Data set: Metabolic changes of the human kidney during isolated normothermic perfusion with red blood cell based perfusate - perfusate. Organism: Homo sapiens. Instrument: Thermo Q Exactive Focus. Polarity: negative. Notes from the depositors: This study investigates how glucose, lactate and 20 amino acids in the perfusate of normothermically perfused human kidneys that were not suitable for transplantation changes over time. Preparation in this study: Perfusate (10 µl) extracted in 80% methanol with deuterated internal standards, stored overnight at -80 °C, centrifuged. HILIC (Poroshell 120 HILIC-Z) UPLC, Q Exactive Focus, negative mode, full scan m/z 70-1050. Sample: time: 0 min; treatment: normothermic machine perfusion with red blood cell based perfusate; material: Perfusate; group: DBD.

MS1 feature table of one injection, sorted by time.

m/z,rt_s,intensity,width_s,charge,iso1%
132.929,17,1.7e5,1,-,-
94.005,17,1.6e5,1,-,-
339.927,17,1.4e5,3,-,-
162.982,17,1.2e5,1,-,-
149.944,17,1.0e5,2,-,-
88.004,17,8.7e4,3,-,-
187.051,17,6.6e4,65,-,-
160.893,17,6.2e4,3,-,-
356.941,17,3.8e4,10,-,-
164.895,17,3.3e4,1,-,-
338.930,17,3.1e4,1,-,-
132.900,17,2.7e5,10,-,-
257.939,17,2.4e5,2,-,-
138.019,17,2.1e5,3,-,-
163.917,17,2.0e5,1,-,-
218.852,17,1.9e5,1,-,-
123.989,17,1.8e5,3,-,-
221.874,17,1.6e5,5,-,-
158.912,17,1.5e5,2,-,-
137.892,17,1.5e5,5,-,-
160.911,17,1.4e5,1,-,-
234.820,17,1.4e5,1,-,-
209.933,17,1.4e5,3,-,-
183.005,17,1.3e5,1,-,-
167.009,17,1.3e5,1,-,-
316.890,17,1.3e5,30,-,-
156.005,17,1.1e5,72,-,-
284.958,17,1.1e5,1,-,-
223.872,17,1.1e5,5,-,-
83.025,17,8.2e4,2,-,-
394.867,17,8.0e4,8,-,-
126.031,17,7.7e4,1,-,-
259.936,17,7.3e4,2,-,-
448.999,17,7.0e4,2,-,-
162.893,17,6.9e4,2,-,-
209.129,17,5.7e4,57,-,-
292.837,17,5.6e4,1,-,-
155.046,17,5.4e4,4,-,-
199.851,17,5.0e4,2,-,-
90.010,17,4.8e4,2,-,-
156.895,17,4.1e4,1,-,-
281.983,17,3.8e4,3,-,-
110.036,17,3.8e4,3,-,-
244.961,17,3.5e4,3,-,-
315.041,17,3.1e4,3,-,-
138.890,17,3.1e4,7,-,-
304.078,17,3.1e4,49,-,-
202.906,17,3.1e4,5,-,-
182.009,17,2.9e4,3,-,-
153.992,17,5.6e4,3,-,-
157.006,17,5.3e4,72,-,-
163.008,17,3.6e4,45,-,-
166.914,18,2.1e5,2,-,-
272.883,18,1.6e5,3,-,-
183.898,18,7.9e4,2,-,-
162.940,18,7.1e4,4,-,-
247.990,18,6.0e4,5,-,-
145.050,18,5.4e4,8,-,-
214.047,18,5.0e4,65,-,-
195.114,18,3.6e4,7,-,-
153.067,18,3.0e4,4,-,-
289.087,18,2.7e5,2,-,-
243.066,18,2.5e5,2,-,-
227.071,18,2.3e5,2,-,-
397.108,18,2.0e5,2,-,-
381.113,18,2.0e5,2,1,21
149.061,18,1.7e5,2,-,-
357.937,18,1.4e5,7,1,19
163.040,18,1.3e5,2,-,-
165.055,18,1.3e5,2,-,-
149.024,18,1.0e5,2,-,-
460.104,18,1.0e5,2,-,-
136.040,18,9.8e4,2,-,-
128.035,18,9.7e4,36,-,-
434.052,18,9.5e4,4,-,-
181.014,18,9.2e4,2,-,-
163.076,18,8.7e4,2,-,-
231.943,18,8.5e4,3,-,-
146.025,18,8.3e4,73,-,-
152.035,18,8.0e4,19,-,-
179.035,18,7.8e4,2,-,-
150.056,18,7.7e4,2,-,-
211.076,18,6.8e4,2,-,-
85.029,18,6.8e4,13,-,-
126.056,18,6.5e4,2,-,-
103.004,18,6.4e4,3,-,-
143.071,18,6.0e4,3,-,-
164.071,18,6.0e4,2,-,-
112.040,18,5.5e4,2,-,-
153.019,18,5.3e4,2,-,-
122.025,18,5.2e4,2,-,-
185.896,18,4.9e4,2,-,-
101.024,18,4.8e4,35,-,-
178.051,18,4.7e4,2,-,-
425.102,18,4.6e4,1,-,-
109.029,18,4.6e4,2,-,-
98.025,18,4.5e4,2,-,-
124.040,18,4.5e4,2,-,-
250.064,18,4.5e4,2,-,-
177.092,18,4.4e4,1,-,-
141.067,18,4.3e4,33,-,-
108.022,18,4.2e4,3,-,-
99.045,18,4.2e4,2,-,-
144.045,18,4.2e4,2,-,-
129.019,18,4.1e4,5,-,-
155.071,18,4.0e4,3,-,-
141.056,18,3.9e4,1,-,-
103.040,18,3.8e4,72,-,-
127.040,18,3.8e4,3,-,-
122.061,18,3.7e4,2,-,-
164.035,18,3.6e4,3,-,-
142.051,18,3.6e4,2,-,-
114.056,18,3.3e4,9,-,-
155.108,18,3.2e4,3,-,-
239.060,18,3.2e4,3,-,-
156.057,18,3.0e4,13,-,-
97.041,18,2.9e4,5,-,-
139.051,18,2.9e4,7,-,-
96.986,19,7.6e4,3,-,-
175.124,19,7.3e4,73,-,-
87.045,19,1.8e5,50,-,-
201.122,19,7.9e4,74,-,-
159.075,20,6.6e4,73,-,-
160.954,20,8.1e4,73,-,-
194.856,20,6.7e4,65,-,-
157.050,20,4.7e4,72,-,-
156.921,20,4.3e4,42,-,-
112.001,21,3.1e4,12,-,-
196.853,22,6.1e4,54,-,-
143.915,22,4.6e4,55,-,-
151.043,23,4.1e4,63,-,-
134.080,23,3.6e4,61,-,-
196.903,25,9.7e4,57,-,-
192.911,26,1.2e5,73,-,-
98.967,26,3.7e4,66,-,-
344.037,26,3.4e4,46,-,-
83.033,27,9.3e4,73,-,-
125.900,27,3.1e4,6,-,-
125.900,28,3.7e4,14,-,-
198.954,31,3.1e4,61,-,-
276.931,38,4.6e4,46,-,-
371.055,40,5.3e4,54,-,-
178.963,41,3.1e4,55,-,-
96.986,48,8.1e4,50,-,-
166.022,49,5.3e4,69,-,-
157.976,50,3.9e4,54,-,-
125.900,51,3.2e4,10,-,-
330.919,51,3.0e4,56,-,-
156.912,54,3.2e4,55,-,-
192.078,59,4.6e4,69,-,-
433.141,62,4.6e4,4,1,27
125.900,62,2.9e4,16,-,-
134.865,63,2.0e5,52,-,-
378.156,65,4.5e4,4,-,-
180.957,65,3.2e4,58,-,-
174.004,65,2.9e4,4,-,-
279.163,67,5.9e4,5,-,-
337.205,67,4.5e4,4,-,-
393.104,67,4.0e4,3,-,-
204.981,67,3.8e4,4,-,-
197.020,67,3.5e4,7,-,-
96.959,67,3.2e4,4,-,-
137.035,67,3.1e4,60,-,-
309.174,67,2.2e5,3,1,16
365.073,67,1.6e5,3,1,19
350.125,67,1.6e5,4,1,13
148.096,67,1.0e5,73,-,-
552.233,67,4.3e4,3,-,-
208.926,67,6.8e4,3,-,-
349.130,67,3.5e4,4,-,-
79.956,67,3.1e4,3,-,-
188.986,68,1.6e5,4,-,-
353.200,68,1.0e5,4,1,23
206.929,68,9.4e4,4,-,-
339.199,68,2.3e5,5,1,20
221.104,68,2.1e5,74,-,-
136.863,68,6.8e4,52,-,-
183.005,69,7.5e4,3,-,-
397.226,69,4.6e4,4,-,-
263.129,69,3.5e4,3,-,-
217.878,69,5.0e4,54,-,-
145.077,69,1.2e5,73,-,-
125.900,69,3.2e4,2,-,-
297.153,70,2.4e5,4,1,19
279.127,70,4.2e4,3,-,-
250.145,70,1.8e5,4,1,14
182.009,70,1.7e5,4,-,-
172.991,70,5.3e4,4,-,-
96.986,71,7.2e4,3,-,-
315.136,71,4.2e4,3,-,-
210.088,71,1.6e5,72,-,-
369.174,71,4.0e4,3,-,-
147.005,71,3.8e4,58,-,-
91.022,72,1.2e5,2,-,-
178.880,73,1.9e5,3,-,-
179.918,73,1.2e5,4,-,-
180.879,73,7.6e4,3,-,-
148.906,73,3.2e4,6,-,-
281.143,73,3.1e4,3,-,-
181.917,73,4.7e4,4,-,-
